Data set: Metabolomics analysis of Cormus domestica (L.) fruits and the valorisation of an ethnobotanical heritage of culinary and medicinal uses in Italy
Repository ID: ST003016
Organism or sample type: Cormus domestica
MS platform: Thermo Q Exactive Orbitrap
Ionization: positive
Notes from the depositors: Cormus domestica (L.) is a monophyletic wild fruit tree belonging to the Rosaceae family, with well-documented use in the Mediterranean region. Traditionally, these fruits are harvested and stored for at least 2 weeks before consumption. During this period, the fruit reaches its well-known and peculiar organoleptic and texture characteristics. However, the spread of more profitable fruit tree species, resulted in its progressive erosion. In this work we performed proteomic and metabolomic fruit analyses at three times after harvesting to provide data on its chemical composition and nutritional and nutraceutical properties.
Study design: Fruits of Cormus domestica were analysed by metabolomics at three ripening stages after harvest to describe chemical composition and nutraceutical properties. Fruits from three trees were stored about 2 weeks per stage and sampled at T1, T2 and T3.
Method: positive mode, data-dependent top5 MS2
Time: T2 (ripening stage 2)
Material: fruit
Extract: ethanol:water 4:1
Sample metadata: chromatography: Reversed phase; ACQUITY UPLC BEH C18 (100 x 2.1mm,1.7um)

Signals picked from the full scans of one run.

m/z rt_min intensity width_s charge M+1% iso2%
250.201 4.27 1.9e6 3 - - -
157.122 4.27 1.4e6 4 - - -
207.063 4.27 1.3e6 3 - - -
597.181 4.27 1.2e6 3 - - -
619.163 4.27 7.4e5 3 - - -
313.139 4.28 5.9e6 3 1 14 6
283.115 4.28 5.4e6 4 - - -
317.121 4.28 3.9e6 3 - - -
115.039 4.28 3.1e6 10 1 6 -
371.167 4.28 2.2e6 5 - - -
306.191 4.28 2.0e6 3 - - -
312.165 4.28 1.9e6 3 - - -
278.160 4.28 1.3e6 4 - - -
299.146 4.28 9.6e5 3 - - -
149.117 4.28 6.7e5 6 - - -
123.044 4.29 6.9e6 4 - - -
360.165 4.29 5.5e6 4 - - -
163.075 4.29 2.7e6 4 - - -
165.091 4.29 1.5e6 4 - - -
197.078 4.29 1.3e6 6 - - -
367.136 4.29 1.1e6 4 - - -
366.236 4.31 2.2e6 3 - - -
357.152 4.31 1.1e6 3 - - -
173.117 4.31 7.2e5 9 - - -
171.102 4.32 4.7e6 3 - - -
271.060 4.32 4.3e6 4 - - -
163.039 4.32 4.0e6 4 - - -
188.128 4.32 3.0e6 4 - - -
253.141 4.32 2.2e6 4 - - -
297.167 4.32 1.9e6 4 - - -
451.123 4.32 1.9e6 4 - - -
239.125 4.32 1.5e6 4 - - -
243.065 4.32 1.4e6 4 - - -
481.095 4.32 1.3e6 3 - - -
357.118 4.32 8.6e5 3 - - -
431.189 4.32 7.1e5 6 - - -
153.091 4.33 6.6e6 4 - - -
225.109 4.33 4.8e6 3 - - -
216.159 4.33 4.3e6 4 - - -
125.096 4.33 3.8e6 4 - - -
155.070 4.33 1.8e6 9 - - -
235.094 4.33 1.5e6 4 - - -
395.095 4.33 1.4e6 3 - - -
220.154 4.33 1.1e6 3 - - -
258.170 4.33 7.3e5 4 - - -
248.185 4.33 7.0e5 3 - - -
230.139 4.33 6.8e5 5 - - -
177.112 4.35 2.4e6 3 - - -
129.091 4.35 1.8e6 11 - - -
403.157 4.35 1.6e6 6 1 19 -
229.104 4.35 1.5e6 3 - - -
331.136 4.35 1.4e6 3 - - -
131.070 4.35 1.3e6 6 - - -
159.101 4.35 1.1e6 4 - - -
377.142 4.35 1.1e6 6 - - -
369.152 4.35 9.7e5 5 - - -
237.073 4.35 7.6e5 5 - - -
167.071 4.35 7.4e5 10 - - -
265.105 4.36 3.0e6 5 - - -
309.131 4.36 2.4e6 6 1 15 -
185.081 4.36 1.6e6 4 - - -
260.149 4.36 1.2e6 4 - - -
349.183 4.37 5.5e6 3 1 15 -
281.136 4.37 4.5e6 3 - - -
153.055 4.37 4.1e6 4 - - -
344.228 4.37 3.3e6 3 - - -
290.160 4.37 3.2e6 3 1 15 -
318.191 4.37 2.8e6 3 - - -
143.034 4.37 2.5e6 59 - - -
351.141 4.37 2.2e6 3 - - -
379.100 4.37 1.7e6 3 - - -
273.132 4.37 1.6e6 6 - - -
363.162 4.37 1.6e6 5 - - -
250.201 4.37 1.3e6 3 - - -
374.144 4.37 1.2e6 3 - - -
327.201 4.37 1.2e6 3 - - -
107.049 4.37 1.0e6 6 - - -
346.186 4.37 1.0e6 3 - - -
311.089 4.37 9.7e5 3 - - -
222.170 4.37 9.1e5 3 - - -
304.212 4.37 8.8e5 3 - - -
358.207 4.37 8.3e5 5 - - -
248.149 4.37 7.2e5 5 - - -
436.217 4.39 3.9e6 4 1 22 -
183.102 4.39 3.5e6 19 1 11 -
137.060 4.39 2.8e6 5 - - -
165.091 4.39 2.7e6 5 - - -
169.050 4.39 2.1e6 4 - - -
331.102 4.39 1.3e6 3 - - -
133.065 4.39 9.1e5 4 - - -
353.085 4.39 7.4e5 3 - - -
372.186 4.39 7.2e5 6 - - -
253.104 4.40 3.8e6 6 1 10 -
239.089 4.40 2.8e6 10 1 12 -
377.084 4.40 1.6e6 3 - - -
234.133 4.40 1.2e6 6 - - -
276.181 4.40 1.1e6 6 - - -
457.147 4.40 8.2e5 3 - - -
521.220 4.40 7.2e5 3 - - -
169.086 4.41 6.8e6 5 1 10 -
290.196 4.41 4.8e6 3 - - -
158.096 4.41 3.8e6 4 - - -
262.165 4.41 2.7e6 3 - - -
245.138 4.41 2.3e6 3 - - -
470.370 4.41 2.1e6 3 - - -
287.147 4.41 7.4e5 8 - - -
257.099 4.41 7.1e5 4 - - -
127.112 4.43 4.4e6 4 - - -
145.122 4.43 4.3e6 4 - - -
109.101 4.43 4.1e6 4 - - -
195.099 4.43 1.4e6 6 - - -
337.092 4.44 4.2e6 3 - - -
359.073 4.44 2.7e6 3 - - -
354.118 4.44 2.0e6 3 - - -
115.039 4.45 3.5e6 3 - - -
147.044 4.45 3.3e6 4 - - -
355.102 4.45 2.1e6 4 - - -
339.107 4.45 1.8e6 3 - - -
293.147 4.45 1.5e6 6 - - -
361.089 4.45 1.3e6 3 - - -
239.125 4.45 9.6e5 5 - - -
605.220 4.47 2.2e6 3 - - -
441.116 4.47 2.1e6 4 - - -
297.131 4.47 1.9e6 12 - - -
249.112 4.47 1.8e6 3 - - -
325.173 4.47 1.6e6 5 - - -
487.112 4.47 1.5e6 3 - - -
229.097 4.47 1.0e6 3 - - -
379.136 4.47 9.0e5 3 - - -
431.189 4.47 8.6e5 5 - - -
221.057 4.47 8.3e5 3 - - -
373.183 4.48 6.0e6 4 1 17 -
205.083 4.48 2.9e6 3 - - -
165.091 4.48 2.0e6 11 - - -
228.159 4.48 1.2e6 4 - - -
203.128 4.48 7.9e5 5 - - -
346.149 4.49 5.7e6 3 1 16 -
225.109 4.49 3.2e6 4 - - -
387.162 4.49 1.6e6 5 1 19 -
299.183 4.49 1.5e6 4 - - -
211.094 4.51 5.6e6 3 - - -
329.157 4.51 4.8e6 4 - - -
281.099 4.51 2.5e6 4 - - -
415.194 4.51 2.1e6 3 - - -
341.157 4.51 2.1e6 8 1 20 -
155.107 4.51 2.0e6 11 - - -
411.162 4.51 1.7e6 3 - - -
281.136 4.51 1.1e6 4 - - -
435.183 4.52 3.4e6 3 - - -
430.228 4.52 1.6e6 3 - - -
264.196 4.53 3.1e6 3 - - -
371.167 4.53 2.7e6 10 1 19 -
183.062 4.53 2.0e6 3 - - -
291.120 4.53 2.0e6 4 - - -
367.136 4.53 1.9e6 4 - - -
123.044 4.53 1.6e6 5 - - -
367.196 4.53 1.1e6 4 - - -
157.086 4.53 7.4e5 8 - - -
193.049 4.55 3.6e6 3 - - -
337.092 4.55 3.5e6 4 - - -
233.042 4.55 2.5e6 3 - - -
163.039 4.55 2.1e6 4 - - -
359.074 4.55 1.9e6 4 - - -
228.086 4.55 1.8e6 3 - - -
397.147 4.55 1.4e6 4 - - -
197.117 4.55 1.0e6 6 - - -
185.114 4.56 5.4e6 3 - - -
521.220 4.56 2.9e6 4 - - -
294.191 4.56 2.6e6 3 - - -
127.112 4.56 2.5e6 4 - - -
287.089 4.56 1.5e6 4 - - -
145.122 4.56 1.2e6 4 - - -
143.070 4.56 1.0e6 8 - - -
189.112 4.56 7.6e5 3 - - -
197.078 4.56 7.4e5 5 - - -
261.112 4.58 7.0e6 3 - - -
319.115 4.58 3.9e6 4 - - -
362.241 4.58 3.5e6 3 - - -
306.191 4.58 3.3e6 6 1 15 -
278.160 4.58 2.4e6 6 - - -
340.259 4.58 1.4e6 4 - - -
299.089 4.58 1.3e6 6 - - -
217.122 4.58 1.2e6 3 - - -
314.159 4.58 1.2e6 3 - - -
487.251 4.59 1.1e6 2 - - -
219.102 4.59 9.6e5 4 - - -
243.123 4.59 8.6e5 6 - - -
207.099 4.60 4.3e6 16 1 12 -
115.039 4.60 2.9e6 9 - - -
385.147 4.60 2.4e6 5 1 19 -
257.172 4.60 1.8e6 4 - - -
188.136 4.60 1.7e6 9 - - -
201.112 4.60 1.5e6 5 - - -
128.143 4.60 1.0e6 6 - - -
230.175 4.60 7.8e5 11 - - -
146.154 4.62 6.9e6 4 - - -
279.121 4.62 2.9e6 6 1 14 -
185.117 4.62 1.8e6 6 - - -
235.190 4.62 8.7e5 4 - - -
380.191 4.62 8.4e5 3 - - -
